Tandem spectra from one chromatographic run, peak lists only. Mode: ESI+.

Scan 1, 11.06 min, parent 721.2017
ms2 = [
    (117.097, 3),
    (315.211, 3),
    (372.260, 3),
    (389.281, 3),
    (467.336, 3),
    (496.855, 3),
    (701.520, 4),
    (701.845, 5),
    (702.198, 7),
    (721.201, 100)
]

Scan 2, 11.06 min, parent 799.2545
ms2 = [
    (117.103, 8),
    (175.141, 6),
    (555.403, 9),
    (686.848, 15),
    (687.187, 7),
    (735.540, 7),
    (750.217, 10),
    (750.556, 21),
    (750.885, 13),
    (799.256, 100)
]

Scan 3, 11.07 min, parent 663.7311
ms2 = [
    (117.096, 8),
    (133.095, 10),
    (158.978, 8),
    (221.017, 16),
    (424.297, 7),
    (447.320, 7),
    (496.359, 7),
    (592.919, 9),
    (628.953, 8),
    (663.729, 100)
]

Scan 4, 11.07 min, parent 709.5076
ms2 = [
    (686.843, 77),
    (686.924, 11),
    (687.176, 100),
    (687.513, 75),
    (687.850, 42),
    (706.190, 38),
    (706.524, 47),
    (706.866, 37),
    (707.515, 16),
    (708.004, 16)
]

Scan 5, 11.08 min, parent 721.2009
ms2 = [
    (117.098, 3),
    (373.262, 2),
    (380.777, 2),
    (431.305, 5),
    (438.315, 2),
    (447.316, 3),
    (496.846, 2),
    (576.421, 2),
    (685.492, 2),
    (721.202, 100)
]

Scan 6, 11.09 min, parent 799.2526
ms2 = [
    (294.960, 5),
    (606.423, 4),
    (686.835, 7),
    (687.173, 8),
    (687.509, 8),
    (750.211, 8),
    (750.554, 9),
    (750.888, 8),
    (751.222, 7),
    (799.255, 100)
]

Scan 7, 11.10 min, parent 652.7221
ms2 = [
    (367.236, 8),
    (409.216, 10),
    (430.977, 8),
    (453.327, 8),
    (482.846, 9),
    (512.366, 9),
    (519.352, 9),
    (551.402, 9),
    (649.218, 9),
    (652.719, 100)
]

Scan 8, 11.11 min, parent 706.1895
ms2 = [
    (215.161, 6),
    (409.289, 5),
    (496.852, 5),
    (563.414, 5),
    (674.499, 6),
    (686.842, 17),
    (687.176, 20),
    (687.516, 18),
    (687.848, 8),
    (706.190, 100)
]

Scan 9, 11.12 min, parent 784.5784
ms2 = [
    (395.273, 4),
    (453.326, 4),
    (496.344, 4),
    (504.863, 4),
    (555.401, 4),
    (735.545, 17),
    (735.876, 16),
    (736.205, 15),
    (736.548, 4),
    (784.581, 100)
]

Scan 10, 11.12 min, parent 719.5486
ms2 = [
    (117.097, 74),
    (373.259, 93),
    (389.276, 72),
    (409.793, 82),
    (431.304, 100),
    (467.344, 74),
    (489.348, 82),
    (491.360, 73),
    (554.401, 80),
    (563.415, 70)
]

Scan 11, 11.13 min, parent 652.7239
ms2 = [
    (113.142, 14),
    (244.114, 14),
    (315.209, 26),
    (372.259, 14),
    (467.827, 14),
    (477.322, 14),
    (519.363, 18),
    (548.385, 23),
    (648.989, 17),
    (652.723, 100)
]

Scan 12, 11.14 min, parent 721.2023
ms2 = [
    (402.283, 1),
    (409.292, 1),
    (409.790, 1),
    (431.308, 1),
    (460.331, 1),
    (467.337, 2),
    (496.364, 1),
    (496.860, 1),
    (563.411, 1),
    (721.203, 100)
]

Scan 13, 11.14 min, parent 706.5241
ms2 = [
    (409.292, 4),
    (409.795, 3),
    (438.313, 6),
    (467.337, 4),
    (496.874, 3),
    (621.452, 4),
    (686.847, 11),
    (687.174, 6),
    (687.516, 4),
    (706.526, 100)
]

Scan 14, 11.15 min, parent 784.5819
ms2 = [
    (438.308, 5),
    (497.349, 6),
    (613.439, 5),
    (720.874, 10),
    (721.535, 4),
    (735.550, 7),
    (735.878, 9),
    (736.219, 10),
    (736.540, 5),
    (784.580, 100)
]

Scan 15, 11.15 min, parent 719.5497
ms2 = [
    (380.270, 88),
    (409.293, 92),
    (431.308, 100),
    (433.306, 79),
    (438.312, 73),
    (447.322, 84),
    (460.830, 81),
    (525.379, 93),
    (554.401, 76),
    (715.850, 99)
]

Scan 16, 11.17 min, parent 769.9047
ms2 = [
    (475.336, 5),
    (491.344, 4),
    (496.364, 4),
    (563.403, 4),
    (706.203, 4),
    (720.868, 7),
    (721.214, 17),
    (721.538, 18),
    (721.873, 6),
    (769.907, 100)
]

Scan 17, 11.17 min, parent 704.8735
ms2 = [
    (175.143, 63),
    (313.216, 63),
    (389.273, 65),
    (438.314, 70),
    (438.814, 69),
    (447.323, 100),
    (467.339, 86),
    (496.361, 84),
    (621.460, 74),
    (701.853, 67)
]

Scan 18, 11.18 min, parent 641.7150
ms2 = [
    (358.241, 11),
    (359.246, 14),
    (438.313, 11),
    (453.315, 14),
    (482.362, 10),
    (533.366, 14),
    (540.390, 13),
    (540.896, 10),
    (627.956, 10),
    (641.716, 100)
]

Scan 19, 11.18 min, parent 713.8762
ms2 = [
    (373.253, 45),
    (409.292, 46),
    (431.807, 51),
    (489.346, 42),
    (496.358, 52),
    (518.372, 42),
    (519.373, 44),
    (711.514, 100),
    (711.769, 57),
    (711.850, 72)
]

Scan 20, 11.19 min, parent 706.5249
ms2 = [
    (389.274, 2),
    (409.289, 5),
    (438.313, 3),
    (447.318, 2),
    (505.367, 2),
    (563.414, 2),
    (612.445, 2),
    (679.502, 2),
    (686.834, 2),
    (706.525, 100)
]

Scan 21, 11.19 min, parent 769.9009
ms2 = [
    (158.975, 3),
    (380.259, 4),
    (409.300, 3),
    (637.450, 4),
    (720.871, 10),
    (721.201, 16),
    (721.542, 8),
    (721.868, 3),
    (722.211, 6),
    (769.901, 100)
]

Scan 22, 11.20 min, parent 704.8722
ms2 = [
    (409.292, 60),
    (438.310, 99),
    (447.317, 100),
    (467.335, 69),
    (496.359, 61),
    (496.864, 61),
    (505.363, 81),
    (621.452, 95),
    (679.498, 73),
    (702.521, 63)
]

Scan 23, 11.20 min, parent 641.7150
ms2 = [
    (122.068, 13),
    (163.008, 18),
    (373.253, 13),
    (392.262, 12),
    (432.802, 12),
    (439.305, 15),
    (504.353, 11),
    (511.358, 13),
    (581.740, 11),
    (641.715, 100)
]

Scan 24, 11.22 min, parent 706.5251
ms2 = [
    (389.274, 2),
    (438.312, 2),
    (438.815, 2),
    (447.322, 3),
    (467.335, 2),
    (467.834, 1),
    (505.366, 2),
    (525.384, 2),
    (679.500, 2),
    (706.526, 100)
]

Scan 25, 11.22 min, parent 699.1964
ms2 = [
    (342.241, 54),
    (389.280, 71),
    (409.289, 84),
    (438.313, 70),
    (447.318, 55),
    (467.339, 100),
    (467.840, 64),
    (496.359, 56),
    (496.857, 75),
    (525.884, 56)
]

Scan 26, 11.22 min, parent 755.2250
ms2 = [
    (186.134, 6),
    (389.274, 7),
    (419.287, 6),
    (496.360, 6),
    (706.192, 19),
    (706.524, 26),
    (706.858, 23),
    (707.193, 12),
    (707.528, 11),
    (755.225, 100)
]

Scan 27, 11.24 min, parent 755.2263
ms2 = [
    (313.209, 4),
    (380.270, 6),
    (395.276, 5),
    (424.305, 5),
    (706.192, 16),
    (706.523, 23),
    (706.860, 21),
    (707.198, 9),
    (707.852, 7),
    (755.227, 100)
]

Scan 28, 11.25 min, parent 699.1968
ms2 = [
    (380.264, 75),
    (380.772, 56),
    (409.293, 100),
    (438.317, 70),
    (447.319, 56),
    (467.337, 100),
    (467.837, 50),
    (487.343, 44),
    (496.359, 45),
    (554.407, 51)
]

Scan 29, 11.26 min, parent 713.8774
ms2 = [
    (351.246, 51),
    (373.258, 50),
    (402.289, 70),
    (489.346, 80),
    (496.853, 50),
    (549.392, 59),
    (711.271, 100),
    (711.479, 53),
    (711.523, 62),
    (712.165, 58)
]

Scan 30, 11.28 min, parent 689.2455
ms2 = [
    (115.084, 17),
    (117.100, 18),
    (175.145, 16),
    (338.212, 14),
    (540.378, 15),
    (686.509, 27),
    (686.838, 69),
    (687.176, 87),
    (687.512, 43),
    (689.250, 100)
]

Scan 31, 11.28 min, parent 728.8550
ms2 = [
    (689.000, 6),
    (706.187, 53),
    (706.523, 100),
    (706.860, 60),
    (707.193, 29),
    (707.531, 12),
    (725.532, 15),
    (725.865, 5),
    (726.205, 8),
    (726.875, 9)
]

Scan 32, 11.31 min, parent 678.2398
ms2 = [
    (251.156, 13),
    (373.252, 14),
    (389.278, 13),
    (424.308, 13),
    (526.378, 20),
    (533.378, 14),
    (578.781, 14),
    (637.472, 12),
    (675.140, 13),
    (678.242, 100)
]

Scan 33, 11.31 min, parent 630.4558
ms2 = [
    (117.096, 16),
    (157.113, 18),
    (158.975, 30),
    (371.772, 18),
    (425.784, 25),
    (474.343, 18),
    (512.859, 17),
    (609.399, 19),
    (626.790, 16),
    (630.460, 100)
]

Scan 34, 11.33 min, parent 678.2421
ms2 = [
    (293.184, 16),
    (327.250, 17),
    (349.204, 19),
    (359.664, 19),
    (378.240, 19),
    (467.332, 22),
    (518.371, 21),
    (554.385, 23),
    (614.424, 16),
    (678.242, 100)
]

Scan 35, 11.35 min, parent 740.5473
ms2 = [
    (373.265, 3),
    (402.282, 4),
    (402.785, 3),
    (438.341, 3),
    (438.815, 3),
    (496.367, 3),
    (554.408, 4),
    (736.802, 3),
    (737.046, 4),
    (740.551, 100)
]

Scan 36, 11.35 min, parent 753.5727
ms2 = [
    (460.335, 24),
    (511.361, 37),
    (554.900, 20),
    (576.401, 19),
    (706.188, 87),
    (706.521, 100),
    (706.859, 72),
    (707.195, 39),
    (737.538, 22),
    (749.896, 24)
]

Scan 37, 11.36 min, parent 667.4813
ms2 = [
    (137.111, 12),
    (158.973, 16),
    (226.970, 19),
    (329.188, 12),
    (373.917, 13),
    (426.678, 13),
    (446.336, 12),
    (496.362, 16),
    (652.744, 12),
    (667.479, 100)
]

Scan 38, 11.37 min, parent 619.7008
ms2 = [
    (89.065, 25),
    (107.975, 21),
    (175.043, 25),
    (175.144, 30),
    (197.099, 22),
    (233.193, 21),
    (345.741, 26),
    (576.139, 21),
    (611.376, 30),
    (619.703, 100)
]

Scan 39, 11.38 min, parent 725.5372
ms2 = [
    (380.267, 8),
    (409.285, 8),
    (409.782, 6),
    (467.330, 6),
    (679.484, 6),
    (706.186, 15),
    (706.524, 32),
    (706.860, 13),
    (707.187, 9),
    (725.536, 100)
]

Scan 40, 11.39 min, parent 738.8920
ms2 = [
    (389.274, 62),
    (402.278, 71),
    (433.301, 78),
    (438.312, 68),
    (518.372, 62),
    (735.201, 66),
    (735.868, 91),
    (736.516, 72),
    (736.783, 100),
    (737.033, 64)
]

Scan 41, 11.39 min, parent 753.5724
ms2 = [
    (117.101, 20),
    (371.265, 26),
    (453.323, 30),
    (652.465, 17),
    (706.190, 100),
    (706.524, 88),
    (706.858, 56),
    (707.192, 31),
    (707.529, 23),
    (750.540, 18)
]

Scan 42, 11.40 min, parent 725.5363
ms2 = [
    (438.816, 4),
    (447.323, 7),
    (466.327, 4),
    (467.335, 5),
    (563.420, 5),
    (680.507, 6),
    (706.183, 11),
    (706.520, 12),
    (706.855, 7),
    (725.533, 100)
]

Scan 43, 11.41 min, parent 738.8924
ms2 = [
    (344.244, 65),
    (438.313, 88),
    (460.325, 100),
    (525.374, 56),
    (547.892, 53),
    (723.525, 58),
    (735.213, 69),
    (735.544, 93),
    (736.775, 78),
    (737.024, 69)
]

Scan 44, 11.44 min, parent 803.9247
ms2 = [
    (409.786, 9),
    (419.289, 7),
    (430.288, 7),
    (726.557, 6),
    (738.544, 7),
    (754.877, 7),
    (755.219, 13),
    (755.620, 6),
    (774.258, 6),
    (803.922, 100)
]

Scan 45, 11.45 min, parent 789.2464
ms2 = [
    (117.097, 8),
    (424.293, 7),
    (438.304, 11),
    (678.472, 7),
    (740.222, 12),
    (740.554, 17),
    (740.879, 15),
    (741.222, 10),
    (741.557, 11),
    (789.246, 100)
]

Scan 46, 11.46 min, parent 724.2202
ms2 = [
    (186.134, 49),
    (380.268, 57),
    (409.289, 92),
    (438.309, 89),
    (438.812, 64),
    (447.316, 69),
    (525.386, 100),
    (554.401, 77),
    (621.451, 75),
    (679.496, 61)
]

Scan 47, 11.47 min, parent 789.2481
ms2 = [
    (342.739, 5),
    (417.285, 5),
    (467.326, 7),
    (621.448, 6),
    (725.873, 5),
    (740.212, 6),
    (740.547, 12),
    (740.883, 11),
    (741.216, 12),
    (789.250, 100)
]

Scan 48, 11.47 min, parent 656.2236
ms2 = [
    (421.956, 7),
    (431.316, 7),
    (456.740, 8),
    (518.892, 7),
    (526.382, 7),
    (547.384, 7),
    (548.380, 12),
    (583.448, 11),
    (653.459, 8),
    (656.225, 100)
]

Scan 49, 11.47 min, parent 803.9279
ms2 = [
    (226.966, 8),
    (468.327, 10),
    (497.373, 8),
    (584.918, 9),
    (725.535, 12),
    (726.203, 9),
    (741.696, 8),
    (754.875, 9),
    (755.182, 9),
    (803.927, 100)
]

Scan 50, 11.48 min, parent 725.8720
ms2 = [
    (351.247, 2),
    (380.269, 2),
    (389.271, 3),
    (409.289, 3),
    (438.315, 3),
    (438.819, 3),
    (467.331, 3),
    (496.358, 2),
    (505.367, 2),
    (725.872, 100)
]

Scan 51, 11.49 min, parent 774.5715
ms2 = [
    (395.284, 11),
    (460.331, 14),
    (511.362, 10),
    (725.534, 23),
    (725.878, 49),
    (726.202, 27),
    (726.553, 14),
    (726.599, 11),
    (726.876, 16),
    (774.568, 100)
]

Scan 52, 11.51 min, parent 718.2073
ms2 = [
    (389.273, 58),
    (409.286, 45),
    (438.312, 53),
    (438.811, 60),
    (467.334, 100),
    (467.834, 44),
    (496.360, 55),
    (505.372, 51),
    (583.432, 44),
    (679.497, 63)
]

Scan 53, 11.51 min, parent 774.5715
ms2 = [
    (205.159, 9),
    (230.996, 8),
    (482.347, 9),
    (725.536, 36),
    (725.870, 33),
    (726.206, 47),
    (726.539, 19),
    (726.875, 15),
    (727.199, 15),
    (774.571, 100)
]

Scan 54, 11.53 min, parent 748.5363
ms2 = [
    (447.326, 8),
    (706.522, 9),
    (725.033, 9),
    (725.536, 100),
    (725.873, 98),
    (726.207, 82),
    (726.544, 33),
    (726.871, 19),
    (727.541, 8),
    (746.215, 10)
]

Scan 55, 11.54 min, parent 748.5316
ms2 = [
    (706.852, 15),
    (725.535, 48),
    (725.871, 100),
    (725.961, 11),
    (726.209, 68),
    (726.543, 33),
    (726.870, 10),
    (727.226, 10),
    (727.560, 10),
    (744.878, 9)
]

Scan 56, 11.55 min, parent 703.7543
ms2 = [
    (157.109, 28),
    (226.965, 21),
    (380.263, 18),
    (381.239, 18),
    (409.303, 20),
    (426.961, 29),
    (439.304, 23),
    (440.299, 22),
    (701.848, 24),
    (703.755, 100)
]

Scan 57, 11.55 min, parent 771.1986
ms2 = [
    (453.326, 16),
    (453.827, 12),
    (724.909, 12),
    (725.536, 83),
    (725.875, 100),
    (726.202, 88),
    (726.541, 35),
    (726.867, 14),
    (768.887, 21),
    (769.569, 17)
]

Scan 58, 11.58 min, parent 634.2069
ms2 = [
    (158.973, 100),
    (191.039, 78),
    (225.128, 68),
    (303.027, 69),
    (325.225, 75),
    (385.944, 72),
    (417.317, 71),
    (496.366, 68),
    (554.401, 70),
    (631.480, 88)
]

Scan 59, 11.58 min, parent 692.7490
ms2 = [
    (287.199, 27),
    (387.939, 23),
    (409.299, 24),
    (438.865, 25),
    (453.322, 26),
    (484.681, 23),
    (493.332, 27),
    (599.932, 35),
    (691.173, 27),
    (692.747, 100)
]

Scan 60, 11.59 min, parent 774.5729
ms2 = [
    (366.246, 5),
    (453.321, 5),
    (489.347, 5),
    (496.360, 5),
    (725.529, 11),
    (725.872, 19),
    (726.208, 14),
    (726.263, 6),
    (726.541, 8),
    (774.572, 100)
]

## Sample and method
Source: Mus musculus
Mass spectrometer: maXis
Sample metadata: material: feces; treatment stage: Treatment; time: day of treatment: d1; method: C18 reverse phase, positive ESI LC-MS/MS; treatment: GOS in drinking water
Keywords: Metabolomics
